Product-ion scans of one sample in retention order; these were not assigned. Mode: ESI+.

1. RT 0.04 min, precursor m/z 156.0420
55.0605;2 55.9354;2 68.9498;2 70.0294;2 72.9378;41 74.0972;17 74.9381;2 90.9482;18 92.9487;2 98.9941;2 108.9584;5 113.9639;58 114.9641;3 115.9640;5 128.9505;4 130.0629;12 131.9743;38 132.9764;3 133.9745;3 156.0421;100

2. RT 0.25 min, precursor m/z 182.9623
105.0036;4 116.9884;6 134.9989;82 135.9996;10 144.9831;6 153.0095;61 154.0102;7 158.0149;3 162.9937;100 163.9946;11 172.9774;11 176.0253;3

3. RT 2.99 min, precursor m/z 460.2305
70.0659;81 72.0813;57 84.0449;28 84.0813;100 86.0970;93 116.0706;52 118.0862;32 130.0864;33 203.2507;30 313.1754;52 442.2191;40

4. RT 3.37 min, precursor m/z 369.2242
69.0428;2 70.0656;4 75.0696;3 84.0813;9 91.8995;5 129.8808;3 194.1157;3 325.0756;6 343.0847;7 351.0531;4 369.2249;100

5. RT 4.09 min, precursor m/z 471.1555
52.0704;4 69.9626;4 70.0657;5 84.0815;6 91.9024;4 142.9752;5 341.0928;12 360.2922;5 410.9158;5 471.1552;100

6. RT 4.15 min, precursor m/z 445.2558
69.0455;6 84.0816;8 90.0552;9 91.8995;17 147.1175;7 445.2557;100

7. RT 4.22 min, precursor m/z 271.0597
271.0601;100 271.1691;4 271.2070;12 271.2415;12

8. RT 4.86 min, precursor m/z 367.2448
56.0232;5 56.9968;5 72.0815;18 83.0862;6 151.9383;6 180.9225;6 350.3079;14 367.2458;100

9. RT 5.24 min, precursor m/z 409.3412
54.9451;6 91.8983;8 106.0661;7 114.0912;11 121.1015;8 135.1171;9 159.1166;9 199.1463;7 329.8093;8 409.3418;100

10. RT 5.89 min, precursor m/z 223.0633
95.0856;52 118.1228;55 120.1193;55 176.9812;80 199.9973;100 223.0643;88

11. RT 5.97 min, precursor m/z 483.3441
104.1074;16 143.9450;7 184.0737;12 350.0466;6 483.3457;100

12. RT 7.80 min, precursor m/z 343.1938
56.9655;10 138.9554;7 150.9010;7 156.9245;8 343.1941;100

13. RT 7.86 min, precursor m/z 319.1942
56.9656;20 67.9677;8 70.0310;9 85.1087;9 319.1943;100

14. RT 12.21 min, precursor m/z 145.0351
84.9602;10 97.0080;8 102.9707;3 121.9663;11 122.0194;100 145.0352;5

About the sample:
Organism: Rattus norvegicus
Mass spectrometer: Q Exactive
Preparation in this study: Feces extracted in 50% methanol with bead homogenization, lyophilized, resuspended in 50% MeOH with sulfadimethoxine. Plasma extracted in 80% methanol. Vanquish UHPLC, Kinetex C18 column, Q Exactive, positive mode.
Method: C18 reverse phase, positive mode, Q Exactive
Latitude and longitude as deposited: 42.06 N, 87.67 W
Time: time point 1
Extract: methanol-water methanol-water (1:1)
Strain: Sprague Dawley
Material: feces
Treatment: control diet
Project: ONR Primary - Stool and Plasma
